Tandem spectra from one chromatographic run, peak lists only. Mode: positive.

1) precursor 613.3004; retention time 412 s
1) 67.056:5
2) 69.072:5
3) 79.056:5
4) 81.072:7
5) 91.056:5
6) 93.073:5
7) 95.088:10
8) 105.073:10
9) 107.089:9
10) 108.015:5
11) 119.089:10
12) 126.026:67
13) 131.090:7
14) 133.105:6
15) 143.090:5
16) 145.105:9
17) 147.121:6
18) 157.106:8
19) 159.121:11
20) 171.122:7
21) 183.122:7
22) 185.138:9
23) 197.138:5
24) 199.154:9
25) 208.069:14
26) 209.138:24
27) 211.155:9
28) 213.170:15
29) 227.150:16
30) 227.186:9
31) 319.250:20
32) 337.262:31
33) 462.280:100
34) 480.291:49
35) 498.301:36
36) 516.314:16

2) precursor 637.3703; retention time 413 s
1) 55.056:4
2) 81.072:8
3) 85.067:5
4) 93.072:6
5) 95.088:8
6) 105.073:9
7) 107.089:6
8) 108.014:5
9) 119.089:6
10) 126.026:100
11) 133.106:5
12) 143.090:4
13) 145.105:7
14) 147.121:9
15) 157.106:4
16) 159.122:10
17) 161.137:7
18) 173.138:5
19) 208.070:4
20) 213.169:5
21) 319.251:6
22) 337.262:12
23) 355.272:8
24) 462.280:35
25) 480.292:48
26) 498.304:6

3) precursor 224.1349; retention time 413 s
1) 56.944:6
2) 58.067:17
3) 60.083:8
4) 72.939:5
5) 79.056:23
6) 91.057:19
7) 93.073:71
8) 95.052:5
9) 97.972:7
10) 105.048:4
11) 113.967:28
12) 119.053:9
13) 121.068:24
14) 131.978:5
15) 141.963:13
16) 155.980:6
17) 156.987:3
18) 159.974:17
19) 165.059:43
20) 177.962:4
21) 200.979:6
22) 224.134:100

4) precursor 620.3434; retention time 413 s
1) 67.056:7
2) 81.072:4
3) 85.067:4
4) 93.073:7
5) 95.088:7
6) 105.073:9
7) 107.089:7
8) 108.014:7
9) 119.089:11
10) 121.105:6
11) 126.026:100
12) 131.089:6
13) 133.105:5
14) 135.121:4
15) 143.089:5
16) 145.106:6
17) 147.121:9
18) 157.106:6
19) 159.121:13
20) 161.137:10
21) 173.137:5
22) 213.171:4
23) 319.252:5
24) 337.262:15
25) 355.273:7
26) 462.280:31
27) 480.290:28

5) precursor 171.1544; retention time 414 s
1) 55.056:20
2) 72.046:100
3) 83.088:31
4) 89.073:86
5) 100.115:5
6) 171.154:82

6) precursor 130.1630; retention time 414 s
1) 57.072:10
2) 74.026:5
3) 74.099:10
4) 78.001:10
5) 87.007:45
6) 88.115:52
7) 96.012:3
8) 113.967:6
9) 130.163:100

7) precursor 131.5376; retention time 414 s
1) 79.001:5
2) 86.099:100
3) 88.007:77
4) 97.012:40
5) 115.967:14
6) 116.975:5

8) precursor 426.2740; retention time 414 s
1) 57.035:9
2) 57.072:22
3) 67.056:4
4) 69.072:8
5) 71.088:15
6) 81.072:8
7) 85.104:10
8) 95.088:12
9) 285.250:100

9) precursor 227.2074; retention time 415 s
1) 55.056:31
2) 57.072:20
3) 59.942:7
4) 67.056:23
5) 69.072:89
6) 71.088:9
7) 81.072:28
8) 83.088:35
9) 85.067:15
10) 93.073:18
11) 95.088:100
12) 97.104:8
13) 99.084:7
14) 100.970:17
15) 107.089:32
16) 109.104:100
17) 111.120:13
18) 113.100:9
19) 115.957:8
20) 116.975:7
21) 117.983:15
22) 118.971:17
23) 119.979:34
24) 121.105:47
25) 123.120:41
26) 125.100:8
27) 135.121:31
28) 144.961:17
29) 149.137:44
30) 151.152:71
31) 162.972:28
32) 163.970:19
33) 181.981:7
34) 191.185:66
35) 209.159:59
36) 227.207:11

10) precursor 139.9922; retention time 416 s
1) 57.937:32
2) 58.067:37
3) 70.067:9
4) 72.083:6
5) 83.063:17
6) 98.964:6
7) 116.975:100
8) 123.096:6
9) 139.992:7

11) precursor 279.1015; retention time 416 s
1) 57.072:4
2) 67.056:2
3) 67.982:2
4) 81.072:3
5) 95.088:2
6) 108.047:3
7) 119.088:2
8) 137.999:2
9) 149.028:37
10) 173.056:8
11) 201.052:28
12) 204.050:5
13) 219.063:40
14) 279.101:100

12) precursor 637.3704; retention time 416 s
1) 67.056:6
2) 79.057:5
3) 81.072:10
4) 85.067:4
5) 93.073:8
6) 95.088:9
7) 105.073:7
8) 107.089:6
9) 108.015:7
10) 109.104:6
11) 119.089:10
12) 126.026:100
13) 131.089:5
14) 133.106:6
15) 135.121:4
16) 145.106:6
17) 147.121:10
18) 159.121:10
19) 161.137:6
20) 171.122:4
21) 199.154:4
22) 319.251:4
23) 337.261:14
24) 355.271:7
25) 462.281:40
26) 480.292:59
27) 498.302:4

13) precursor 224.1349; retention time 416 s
1) 53.040:3
2) 56.944:7
3) 58.067:13
4) 60.083:9
5) 72.939:6
6) 77.040:3
7) 79.056:22
8) 91.057:18
9) 93.073:70
10) 95.052:4
11) 97.972:6
12) 105.048:4
13) 113.967:29
14) 119.053:7
15) 121.068:23
16) 131.978:7
17) 141.963:11
18) 155.979:7
19) 159.974:14
20) 165.059:36
21) 200.978:5
22) 224.135:100

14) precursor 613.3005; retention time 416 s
1) 79.056:6
2) 81.072:8
3) 95.088:11
4) 105.073:10
5) 107.089:19
6) 109.104:7
7) 119.089:12
8) 121.105:6
9) 126.026:77
10) 131.089:7
11) 133.105:9
12) 135.121:6
13) 145.106:15
14) 147.121:8
15) 157.106:10
16) 159.122:18
17) 161.138:6
18) 171.121:10
19) 183.123:8
20) 185.138:12
21) 197.137:7
22) 199.154:13
23) 208.070:12
24) 209.137:25
25) 211.154:8
26) 213.170:15
27) 225.171:8
28) 227.149:17
29) 227.186:12
30) 241.202:6
31) 319.251:15
32) 337.261:37
33) 462.280:100
34) 480.292:52
35) 498.301:41
36) 516.314:19

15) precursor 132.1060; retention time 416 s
1) 69.072:6
2) 79.001:5
3) 86.099:100
4) 88.007:86
5) 89.004:48
6) 97.012:37
7) 98.010:25
8) 115.968:13
9) 116.975:5
10) 117.963:9

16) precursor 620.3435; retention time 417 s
1) 55.056:5
2) 81.072:9
3) 93.073:7
4) 95.088:6
5) 105.073:9
6) 107.089:6
7) 108.014:8
8) 109.105:8
9) 119.089:9
10) 126.026:100
11) 133.105:5
12) 135.120:6
13) 143.089:5
14) 145.105:5
15) 147.121:10
16) 159.121:9
17) 161.138:9
18) 173.137:4
19) 208.071:5
20) 213.170:5
21) 319.251:4
22) 337.262:11
23) 355.272:8
24) 373.283:5
25) 462.281:29
26) 480.291:27

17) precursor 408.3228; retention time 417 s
1) 67.056:8
2) 69.072:7
3) 81.072:19
4) 90.966:6
5) 93.073:18
6) 95.088:13
7) 105.073:19
8) 107.089:9
9) 109.104:8
10) 119.089:15
11) 121.105:11
12) 133.104:9
13) 136.903:6
14) 145.106:10
15) 147.121:12
16) 159.121:8
17) 161.137:8
18) 174.071:5
19) 186.211:6
20) 186.951:5
21) 213.170:7
22) 267.218:7
23) 319.249:9
24) 337.262:39
25) 354.353:6
26) 355.273:100
27) 373.283:53
28) 408.321:16

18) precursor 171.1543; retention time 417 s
1) 55.056:24
2) 72.046:100
3) 83.088:30
4) 89.073:92
5) 100.115:4
6) 171.154:84

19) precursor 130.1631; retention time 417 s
1) 57.072:9
2) 74.026:5
3) 74.098:13
4) 78.001:10
5) 84.083:4
6) 86.009:2
7) 86.099:3
8) 87.007:38
9) 88.115:45
10) 113.967:11
11) 130.163:100

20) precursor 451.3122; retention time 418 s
1) 55.056:8
2) 58.997:16
3) 67.056:18
4) 69.072:27
5) 76.024:93
6) 79.056:14
7) 81.072:100
8) 83.088:5
9) 86.992:8
10) 88.024:5
11) 91.057:8
12) 93.073:26
13) 95.088:51
14) 105.073:4
15) 107.089:23
16) 109.104:27
17) 116.020:24
18) 119.089:6
19) 121.105:24
20) 123.120:13
21) 135.121:8
22) 137.137:6
23) 144.015:17
24) 149.137:18
25) 162.027:67
26) 163.152:5
27) 179.054:92
28) 203.185:5

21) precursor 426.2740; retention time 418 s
1) 57.072:17
2) 62.062:22
3) 66.986:5
4) 69.072:8
5) 69.925:6
6) 71.088:17
7) 81.023:5
8) 81.072:9
9) 85.104:12
10) 97.104:6
11) 109.104:7
12) 143.111:6
13) 155.015:8
14) 254.254:8
15) 285.250:100
16) 297.813:7
17) 384.348:6
18) 411.871:8

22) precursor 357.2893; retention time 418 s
1) 54.920:4
2) 55.056:4
3) 67.056:16
4) 69.072:9
5) 79.057:9
6) 81.072:33
7) 91.057:6
8) 93.073:21
9) 95.088:27
10) 105.073:18
11) 107.088:21
12) 109.104:25
13) 119.089:21
14) 121.105:15
15) 131.090:5
16) 133.105:15
17) 135.121:18
18) 145.105:7
19) 147.121:15
20) 149.137:15
21) 159.122:10
22) 161.137:17
23) 163.153:10
24) 173.138:6
25) 175.153:9
26) 201.170:6
27) 203.148:5
28) 215.185:12
29) 216.772:4
30) 221.159:10
31) 246.019:4
32) 247.178:6
33) 261.191:9
34) 275.208:6
35) 357.288:100

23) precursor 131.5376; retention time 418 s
1) 79.001:8
2) 86.099:100
3) 88.007:97
4) 97.012:48
5) 115.967:19
6) 116.975:7

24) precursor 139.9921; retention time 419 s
1) 57.937:26
2) 58.067:33
3) 69.072:4
4) 70.067:7
5) 70.086:4
6) 79.070:4
7) 83.063:12
8) 98.088:4
9) 98.129:5
10) 116.975:100
11) 122.938:4

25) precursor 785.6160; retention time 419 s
1) 67.056:6
2) 81.072:12
3) 93.073:8
4) 95.088:10
5) 105.073:6
6) 107.089:13
7) 109.104:9
8) 119.089:5
9) 121.105:9
10) 133.105:7
11) 135.121:8
12) 147.121:8
13) 149.137:6
14) 161.137:10
15) 195.143:5
16) 201.170:4
17) 215.186:8
18) 247.176:4
19) 339.278:13
20) 357.289:100
21) 375.299:5

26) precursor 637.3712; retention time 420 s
1) 51.977:4
2) 68.958:5
3) 81.072:15
4) 91.057:7
5) 93.073:7
6) 95.088:9
7) 108.014:7
8) 119.089:7
9) 126.026:100
10) 131.089:9
11) 133.105:11
12) 135.120:8
13) 143.964:6
14) 157.106:9
15) 159.122:16
16) 161.137:12
17) 171.122:10
18) 208.070:9
19) 337.262:11
20) 355.273:10
21) 462.278:42
22) 480.291:72

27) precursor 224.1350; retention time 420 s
1) 56.944:5
2) 58.067:15
3) 60.083:8
4) 72.939:4
5) 79.057:19
6) 91.057:18
7) 93.073:68
8) 95.052:5
9) 97.972:6
10) 105.048:3
11) 113.967:28
12) 119.053:9
13) 121.068:21
14) 131.978:7
15) 141.963:15
16) 155.980:4
17) 159.974:19
18) 165.060:35
19) 177.962:3
20) 200.979:5
21) 224.135:100

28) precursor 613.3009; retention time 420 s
1) 55.056:6
2) 79.057:8
3) 81.072:12
4) 91.057:6
5) 93.073:10
6) 95.088:6
7) 105.073:13
8) 107.089:9
9) 109.104:6
10) 119.089:7
11) 126.026:70
12) 131.089:7
13) 133.105:11
14) 143.090:10
15) 145.105:13
16) 147.121:6
17) 157.106:13
18) 159.121:14
19) 169.106:6
20) 171.122:9
21) 183.122:6
22) 185.138:11
23) 199.154:20
24) 208.070:14
25) 209.139:30
26) 211.154:6
27) 213.170:12
28) 225.170:7
29) 227.151:19
30) 227.186:9
31) 319.251:21
32) 337.262:38
33) 462.281:100
34) 480.291:56
35) 498.302:46
36) 516.314:16

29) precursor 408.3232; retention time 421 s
1) 67.056:5
2) 81.072:14
3) 93.073:8
4) 95.088:9
5) 105.073:8
6) 107.089:10
7) 109.104:6
8) 119.089:7
9) 121.105:8
10) 133.105:8
11) 135.121:4
12) 145.106:12
13) 147.121:9
14) 157.106:8
15) 159.121:10
16) 161.137:5
17) 171.122:6
18) 199.153:6
19) 211.155:6
20) 213.170:10
21) 223.154:6
22) 227.184:4
23) 319.252:9
24) 337.262:37
25) 355.273:100
26) 373.284:61
27) 408.322:21

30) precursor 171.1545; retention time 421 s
1) 55.056:20
2) 72.046:100
3) 83.088:28
4) 89.074:84
5) 100.115:5
6) 171.154:89

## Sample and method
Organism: Mus musculus
MS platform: Q Exactive
Project: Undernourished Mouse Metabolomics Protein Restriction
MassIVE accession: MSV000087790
